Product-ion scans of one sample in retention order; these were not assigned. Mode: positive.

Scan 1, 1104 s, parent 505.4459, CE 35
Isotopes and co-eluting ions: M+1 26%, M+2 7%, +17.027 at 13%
mz,intensity
255.0634,633
296.2751,195
310.1027,180
313.0327,999
352.3982,195
370.9310,227
482.9556,410
488.2240,179

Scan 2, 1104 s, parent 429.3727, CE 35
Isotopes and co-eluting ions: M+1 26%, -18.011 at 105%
mz,intensity
147.1784,160
149.1070,220
187.1718,180
189.0501,219
190.8427,149
201.1919,129
203.2362,190
211.1589,149
233.2758,170
289.2234,497
319.2430,129
341.1780,349
358.7192,312
371.4020,257
383.2735,180
393.4443,999
410.9035,799
414.3999,160

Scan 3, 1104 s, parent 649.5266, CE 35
mz,intensity
209.2283,486
340.7356,538
475.1582,504
607.5521,535
630.9826,691
632.3608,999

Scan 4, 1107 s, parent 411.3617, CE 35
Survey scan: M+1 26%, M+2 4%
mz,intensity
119.1579,57
130.9976,57
157.0477,177
159.1008,71
171.1325,139
190.9939,54
199.1406,86
211.0872,65
217.1257,99
239.1454,119
267.3154,90
271.1195,64
275.2086,71
295.2377,90
349.6949,57
355.3874,53
375.2169,57
393.3883,999

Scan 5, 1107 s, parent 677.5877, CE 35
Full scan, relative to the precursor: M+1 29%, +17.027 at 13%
mz,intensity
242.1553,234
311.2269,999
407.4710,509
427.0610,205
630.9161,289
659.6758,564

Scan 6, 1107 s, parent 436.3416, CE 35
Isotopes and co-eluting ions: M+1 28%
mz,intensity
132.9797,62
281.2285,62
391.4461,518
392.2256,999
395.8389,82
407.7637,62
418.3581,119
419.3930,163
423.0125,68

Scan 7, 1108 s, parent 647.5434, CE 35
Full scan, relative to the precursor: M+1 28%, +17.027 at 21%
mz,intensity
309.1321,999
367.3965,652

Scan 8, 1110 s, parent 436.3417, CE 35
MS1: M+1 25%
mz,intensity
149.1467,15
165.0001,15
315.3007,19
391.0879,999
400.3200,17
401.1841,16
418.2017,18
419.2877,14
421.8423,15

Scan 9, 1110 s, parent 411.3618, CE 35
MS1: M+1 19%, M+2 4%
mz,intensity
128.9333,210
130.9800,241
151.0528,334
157.1490,695
163.0539,457
170.9584,240
184.9026,195
187.2010,179
199.1854,319
259.7213,347
289.1726,193
295.2554,180
312.3528,278
325.3808,271
370.0459,794
375.2469,437
382.9522,999
395.9696,555

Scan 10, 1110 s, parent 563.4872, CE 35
mz,intensity
175.1098,567
193.0261,363
253.1734,259
255.1690,799
281.2731,293
311.2757,398
312.8849,999
324.0132,432
510.1797,328
520.5773,537
527.7829,668
545.6855,501

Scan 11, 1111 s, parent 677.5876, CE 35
mz,intensity
233.1550,595
369.1689,703
427.0102,999

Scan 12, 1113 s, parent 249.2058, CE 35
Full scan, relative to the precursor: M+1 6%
mz,intensity
113.9926,21
114.9254,260
116.9955,77
122.9527,32
164.9272,17
173.0467,999
175.0010,78
189.1834,15
203.0866,25
205.1159,118
207.9558,21
212.9822,25
221.0787,49
223.1461,23
231.0839,506
233.9984,23
234.9716,21

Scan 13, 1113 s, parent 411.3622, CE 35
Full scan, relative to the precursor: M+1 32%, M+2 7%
mz,intensity
157.0246,298
175.0908,125
179.1960,95
199.2117,103
225.1678,62
239.2542,118
248.8216,57
257.1684,62
287.3026,135
310.7569,66
326.3537,71
339.0175,66
369.8343,194
381.3447,72
387.7640,144
393.3288,999
393.9292,69
409.0907,164

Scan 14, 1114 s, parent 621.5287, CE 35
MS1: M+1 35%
mz,intensity
232.7720,515
312.9070,999
603.1568,523

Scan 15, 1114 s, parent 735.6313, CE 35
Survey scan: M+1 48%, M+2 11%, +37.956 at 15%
mz,intensity
252.8203,999
427.3892,997

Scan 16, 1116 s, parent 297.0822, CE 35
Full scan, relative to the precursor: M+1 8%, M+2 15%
mz,intensity
251.2119,10
255.8679,21
279.2711,43
281.1429,999

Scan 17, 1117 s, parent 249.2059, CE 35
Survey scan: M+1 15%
mz,intensity
83.0016,22
100.9646,35
114.9210,411
116.9680,110
172.9331,999
175.1468,180
192.1075,12
202.9898,42
204.9102,21
207.1450,83
207.7798,20
217.0491,13
221.0790,51
231.0632,324
232.0377,25
233.0688,26
233.8045,16

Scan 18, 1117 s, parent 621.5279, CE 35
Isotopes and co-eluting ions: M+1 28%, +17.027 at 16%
mz,intensity
387.3268,999
533.6324,920

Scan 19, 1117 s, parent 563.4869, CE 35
mz,intensity
232.9496,559
280.1853,720
413.2343,611
465.1685,999
530.9016,666
544.8770,558
553.6685,565

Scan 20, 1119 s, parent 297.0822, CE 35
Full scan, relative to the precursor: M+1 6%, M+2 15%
mz,intensity
256.0286,19
279.1551,53
281.0673,999

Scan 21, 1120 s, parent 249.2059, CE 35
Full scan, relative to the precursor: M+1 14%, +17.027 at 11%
mz,intensity
100.8637,15
114.8593,300
117.0104,104
121.0867,14
173.0202,999
174.8513,93
192.9337,93
194.2357,11
201.2202,12
202.9181,20
205.0819,65
208.9708,12
221.1796,67
224.1005,28
231.0232,244
236.9525,48

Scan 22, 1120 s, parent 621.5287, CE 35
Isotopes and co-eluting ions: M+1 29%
mz,intensity
211.1957,245
233.0067,246
254.9994,529
313.0467,999
371.2645,220
411.0292,349
546.0833,558
584.1121,297

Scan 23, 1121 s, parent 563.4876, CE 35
mz,intensity
197.2256,188
254.9908,562
273.3418,156
299.1800,155
313.1914,999
324.0485,134
329.3851,113
349.1436,102
505.5828,135
519.8747,113
521.7841,342
545.0000,312

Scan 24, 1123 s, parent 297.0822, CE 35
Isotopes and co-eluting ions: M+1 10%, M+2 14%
mz,intensity
255.9638,14
279.3363,63
281.1500,999

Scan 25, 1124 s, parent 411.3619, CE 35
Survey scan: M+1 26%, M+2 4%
mz,intensity
149.1705,29
163.0063,27
173.1530,23
185.0934,23
207.0426,23
220.8304,22
239.1125,30
241.2049,32
247.1668,78
255.2512,50
273.3097,31
323.0628,42
333.1856,22
343.3976,32
371.4018,23
385.2277,85
390.7562,32
395.4290,999

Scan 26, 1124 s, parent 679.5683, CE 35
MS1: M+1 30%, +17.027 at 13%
mz,intensity
309.3317,999
552.4825,226
587.1168,204

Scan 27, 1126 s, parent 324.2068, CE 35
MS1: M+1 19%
mz,intensity
212.0896,34
268.1626,999
279.0377,12

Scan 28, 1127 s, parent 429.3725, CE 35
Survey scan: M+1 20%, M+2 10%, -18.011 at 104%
mz,intensity
137.0749,29
147.0045,31
157.0243,34
184.9458,26
221.2761,64
231.2165,48
235.2453,101
261.2059,39
270.9868,49
289.1915,142
295.2866,105
327.7199,54
340.3786,39
359.3663,46
365.7596,24
387.9997,56
411.3653,999
420.7901,24

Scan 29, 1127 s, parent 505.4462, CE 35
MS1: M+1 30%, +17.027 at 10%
mz,intensity
282.3435,316
311.7664,289
313.3536,999
356.6685,288
371.4052,629
389.1853,398
447.2057,314
463.9002,297
465.1060,452
487.2438,738

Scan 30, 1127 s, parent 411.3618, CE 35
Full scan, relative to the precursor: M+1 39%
mz,intensity
133.0904,50
173.1548,80
177.0063,57
187.1722,47
201.1048,28
209.2181,42
231.0937,34
241.2207,82
245.2532,60
258.9752,32
287.1697,53
297.3433,79
329.0802,23
331.2969,35
357.7318,27
385.4544,25
386.0598,40
395.4513,999

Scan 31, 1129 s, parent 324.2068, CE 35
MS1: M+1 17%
mz,intensity
212.1800,45
213.1806,14
268.1562,999
269.1503,552
307.1346,17

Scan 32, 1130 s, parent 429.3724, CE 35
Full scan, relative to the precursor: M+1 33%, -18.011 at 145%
mz,intensity
185.0287,46
190.7696,59
197.1691,33
217.0378,49
235.2885,74
243.1454,30
257.2948,40
271.3071,72
295.3662,54
317.3034,38
340.8934,53
356.8824,46
365.4042,46
383.4499,33
387.9702,77
401.2050,58
405.4947,28
411.4610,999

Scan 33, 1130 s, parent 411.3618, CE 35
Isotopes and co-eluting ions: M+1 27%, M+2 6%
mz,intensity
157.2041,21
174.9591,14
187.1382,34
197.1132,14
215.1938,15
245.2251,19
255.2378,17
267.3192,16
273.1744,16
297.3508,24
311.3273,58
354.1893,19
355.0419,32
371.3550,29
372.0633,35
395.3798,999
396.7688,20
399.1847,25

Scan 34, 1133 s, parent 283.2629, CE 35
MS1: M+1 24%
mz,intensity
88.8948,124
95.0535,72
109.0058,43
121.1303,59
133.0634,325
148.9860,55
163.1236,72
176.9981,231
185.0938,103
195.1315,67
213.1252,73
221.0873,38
239.1659,51
242.0715,60
247.2345,277
265.2162,999
267.0357,816
268.2042,67

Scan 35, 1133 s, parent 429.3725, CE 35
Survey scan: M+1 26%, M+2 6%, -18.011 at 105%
mz,intensity
159.0876,67
175.0811,94
177.1658,81
189.1593,79
201.1446,47
207.0095,132
221.1217,71
225.0201,43
235.2937,75
283.0522,75
289.3258,114
299.0229,43
323.3147,35
327.2989,79
371.0958,47
393.4502,320
410.7657,155
411.4043,999

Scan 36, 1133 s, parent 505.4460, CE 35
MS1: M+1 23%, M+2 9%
mz,intensity
280.9877,230
313.0438,999
355.1479,394
371.0237,183
407.3257,278
477.1275,207
487.5724,278
488.1836,159
491.1573,332

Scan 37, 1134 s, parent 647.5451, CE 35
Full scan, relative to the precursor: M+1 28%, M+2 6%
mz,intensity
407.6200,219
619.4316,579
629.7520,999

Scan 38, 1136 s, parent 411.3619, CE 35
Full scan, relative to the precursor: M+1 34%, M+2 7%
mz,intensity
135.0477,87
149.1751,79
171.1077,136
211.2027,105
249.2250,114
253.1326,126
257.2784,70
271.3037,227
295.3645,162
299.2680,92
313.2044,108
325.3069,74
353.3674,105
370.1411,96
383.6580,127
393.4016,999
395.8499,109
402.4291,92

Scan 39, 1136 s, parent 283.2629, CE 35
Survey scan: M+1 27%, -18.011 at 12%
mz,intensity
88.9515,85
94.9581,39
111.0076,34
133.0500,252
135.0132,93
149.1087,94
171.0437,29
177.0363,142
194.9725,62
223.0718,29
227.0074,34
237.0460,39
239.2444,69
241.9392,27
247.3017,253
265.2674,999
267.0975,523
268.0634,66

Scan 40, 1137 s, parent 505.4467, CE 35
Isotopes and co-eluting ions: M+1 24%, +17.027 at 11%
mz,intensity
255.2063,105
309.3538,404
313.1117,999
461.8907,152
487.0723,105

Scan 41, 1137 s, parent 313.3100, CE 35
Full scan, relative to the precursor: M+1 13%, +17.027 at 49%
mz,intensity
117.0289,135
126.8316,126
193.9742,118
199.9198,114
249.0786,188
253.1671,250
256.9888,114
266.9570,198
272.0579,405
277.1276,103
281.1304,113
295.1033,999
300.6910,135

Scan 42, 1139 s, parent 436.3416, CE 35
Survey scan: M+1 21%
mz,intensity
237.0467,20
242.2737,49
279.0575,26
347.0965,33
385.7742,49
389.2067,31
389.9290,36
391.1984,999
394.9527,51
407.8210,60
417.4475,23
418.4286,62

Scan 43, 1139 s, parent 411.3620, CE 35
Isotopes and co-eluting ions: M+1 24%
mz,intensity
129.1198,85
131.0356,105
157.2012,377
169.1661,70
210.8903,75
243.1784,85
295.3602,70
301.2892,75
309.3603,156
323.3470,131
351.3809,145
353.0983,150
365.3260,77
370.1382,100
383.1339,195
387.7187,85
392.7367,195
393.4536,999

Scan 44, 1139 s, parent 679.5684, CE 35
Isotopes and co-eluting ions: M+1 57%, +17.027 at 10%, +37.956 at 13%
mz,intensity
255.0480,732
309.2751,999
312.9901,313
456.9108,507
592.6056,547
636.2794,407
661.7673,825

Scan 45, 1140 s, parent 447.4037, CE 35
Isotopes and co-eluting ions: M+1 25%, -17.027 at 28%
mz,intensity
195.1333,317
254.8296,515
279.3013,218
285.2010,392
288.2933,243
313.1531,515
335.1717,194
401.0650,392
429.4019,999

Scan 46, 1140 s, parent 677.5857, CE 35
mz,intensity
368.8223,999
631.7530,723
659.3135,861

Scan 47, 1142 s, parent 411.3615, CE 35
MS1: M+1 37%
mz,intensity
127.0403,52
143.0041,56
146.9144,53
149.0996,116
157.0396,120
161.0429,52
176.9890,76
199.0673,80
211.1985,64
215.2421,76
225.1800,113
257.0597,68
261.2471,117
267.2160,125
373.2633,56
388.9512,92
393.4729,999
396.3501,52

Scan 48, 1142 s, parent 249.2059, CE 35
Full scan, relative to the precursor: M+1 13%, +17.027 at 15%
mz,intensity
114.8414,432
116.9891,110
132.9844,25
143.0603,16
144.1324,16
172.9888,999
174.9845,119
189.0799,21
191.0735,21
193.0356,23
203.1806,46
205.1027,105
212.9550,18
220.8584,21
222.9884,41
225.9556,31
228.0978,44
231.0426,279

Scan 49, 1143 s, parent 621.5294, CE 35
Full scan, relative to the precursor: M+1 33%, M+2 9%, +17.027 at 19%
mz,intensity
311.8291,390
371.1687,999
586.1321,753
603.2232,391

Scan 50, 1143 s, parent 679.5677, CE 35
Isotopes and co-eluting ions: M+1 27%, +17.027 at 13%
mz,intensity
245.2897,493
290.9129,391
312.9961,999
633.4321,495
650.8644,387
660.7855,492

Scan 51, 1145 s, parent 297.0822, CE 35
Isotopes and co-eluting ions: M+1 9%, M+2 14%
mz,intensity
239.0708,13
279.2605,50
281.1351,999

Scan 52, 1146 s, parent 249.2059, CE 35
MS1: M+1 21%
mz,intensity
100.9651,44
107.0746,13
114.8957,224
116.9658,116
149.0817,23
161.0493,27
163.0895,14
173.0112,999
174.9666,101
178.1421,41
192.9783,73
202.9855,57
205.0022,88
206.0419,57
207.1072,13
208.9442,53
210.7990,13
231.1277,249

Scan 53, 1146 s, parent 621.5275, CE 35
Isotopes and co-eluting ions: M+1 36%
mz,intensity
313.2052,999
339.2792,201
367.6641,222
371.2227,653
603.0991,325

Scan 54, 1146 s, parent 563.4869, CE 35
mz,intensity
313.1088,999
324.3896,561
371.4163,354
517.6893,247
544.6043,170
545.7261,839

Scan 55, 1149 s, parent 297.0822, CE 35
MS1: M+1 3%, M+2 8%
mz,intensity
255.9947,12
279.2012,36
281.1535,999

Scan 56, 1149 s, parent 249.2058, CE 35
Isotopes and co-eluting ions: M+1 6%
mz,intensity
108.8435,12
114.9392,332
117.0349,55
123.0292,15
137.1006,29
141.0289,29
147.1071,12
159.1195,18
173.0049,999
175.1341,62
189.1816,20
191.2274,24
193.1906,29
203.1264,53
205.1828,84
208.1327,21
223.0133,58
231.1356,218

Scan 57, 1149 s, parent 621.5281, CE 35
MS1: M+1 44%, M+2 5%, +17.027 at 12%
mz,intensity
197.0817,639
213.1621,732
313.0112,826
533.5867,593
603.0997,999

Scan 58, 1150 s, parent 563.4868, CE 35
mz,intensity
214.8753,121
233.2348,93
255.0422,121
268.9503,121
313.0554,541
371.1646,150
518.5890,131
524.8163,151
545.4211,999
546.2961,112

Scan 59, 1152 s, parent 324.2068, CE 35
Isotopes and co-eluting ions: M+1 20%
mz,intensity
212.1404,30
268.1617,999
278.8358,12

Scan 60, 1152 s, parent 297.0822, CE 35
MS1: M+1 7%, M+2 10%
mz,intensity
279.2988,32
281.0725,999

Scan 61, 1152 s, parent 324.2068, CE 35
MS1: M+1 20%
mz,intensity
212.1510,25
268.1667,999
269.2146,445
307.1552,20

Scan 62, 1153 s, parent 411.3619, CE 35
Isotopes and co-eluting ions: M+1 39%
mz,intensity
135.0092,29
142.0587,26
159.1941,29
187.1525,36
211.2134,22
219.2345,39
227.2589,28
239.2549,40
241.2299,52
259.2841,63
299.3553,28
327.6715,23
355.3260,23
368.0043,39
371.3600,23
372.2756,83
385.3228,158
395.3786,999

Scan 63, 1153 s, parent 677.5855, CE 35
mz,intensity
232.9662,779
369.1092,999

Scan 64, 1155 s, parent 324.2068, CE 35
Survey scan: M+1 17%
mz,intensity
212.1024,34
268.1359,999

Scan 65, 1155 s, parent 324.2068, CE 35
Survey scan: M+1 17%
mz,intensity
212.1349,40
268.1568,999
269.1618,489
307.1303,11

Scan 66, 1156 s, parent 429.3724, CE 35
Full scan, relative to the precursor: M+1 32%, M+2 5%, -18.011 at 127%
mz,intensity
163.1522,38
185.1382,29
186.9520,38
199.1987,29
203.2590,72
207.2321,29
221.0758,27
225.2043,52
235.1754,119
243.2371,75
247.0740,46
253.1406,63
257.2307,30
269.3250,40
289.1903,71
341.1617,67
411.3527,999
414.8605,39

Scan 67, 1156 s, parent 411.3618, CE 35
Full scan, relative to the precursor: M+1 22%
mz,intensity
159.1285,740
175.0810,469
187.1189,741
216.9037,317
241.1050,527
244.1377,358
257.3048,337
267.2011,510
278.2723,338
283.2304,999
307.2233,360
311.2529,511
321.1003,341
338.8361,362
339.6946,991
371.4381,783
372.7216,318
398.9423,483

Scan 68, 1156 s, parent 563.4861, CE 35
mz,intensity
175.2134,291
254.9239,556
271.1093,217
296.3497,316
309.2796,266
313.3105,876
324.2976,999
370.3958,291
481.4563,415
517.5430,291
522.6674,490
545.4524,291

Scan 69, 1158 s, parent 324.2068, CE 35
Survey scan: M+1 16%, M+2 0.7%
mz,intensity
212.0606,36
268.1557,999

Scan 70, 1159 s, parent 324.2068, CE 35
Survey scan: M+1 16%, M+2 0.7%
mz,intensity
212.1033,30
213.1341,12
268.1375,999
269.2197,496
307.2523,20

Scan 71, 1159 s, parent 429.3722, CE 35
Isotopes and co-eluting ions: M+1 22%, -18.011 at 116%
mz,intensity
174.9762,32
177.1084,31
202.9867,47
215.0892,63
216.9419,38
219.2372,32
235.2851,51
247.2127,51
261.2833,48
273.2332,31
275.1326,67
282.9953,32
285.0884,36
301.2357,47
387.6745,36
399.7513,31
411.4637,999
420.8398,44

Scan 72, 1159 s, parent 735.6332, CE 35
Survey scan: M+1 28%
mz,intensity
368.8132,700
722.1008,999

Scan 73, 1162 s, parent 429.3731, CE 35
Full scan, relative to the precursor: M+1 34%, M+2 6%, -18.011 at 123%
mz,intensity
135.9583,29
175.1465,59
177.2273,42
217.1316,29
219.2226,33
247.2103,28
252.9810,31
265.2535,38
270.2400,84
271.1953,88
275.3217,51
284.3406,27
299.1263,26
301.1672,24
383.3136,61
410.8326,121
411.4641,999
413.9250,44

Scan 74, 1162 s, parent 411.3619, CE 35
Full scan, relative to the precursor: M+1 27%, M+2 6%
mz,intensity
132.9141,157
139.0178,184
177.2130,307
201.2482,303
217.2503,201
229.0048,185
241.2628,756
259.2386,199
261.1978,262
269.9170,138
297.3570,504
301.2418,692
309.0413,566
311.1663,137
319.1116,246
325.2306,199
367.4105,999
397.9684,183

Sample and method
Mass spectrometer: LTQ-FT (Thermo Fisher Scientific)
Sample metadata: blank injection
Title: LC-MS analysis of parsley
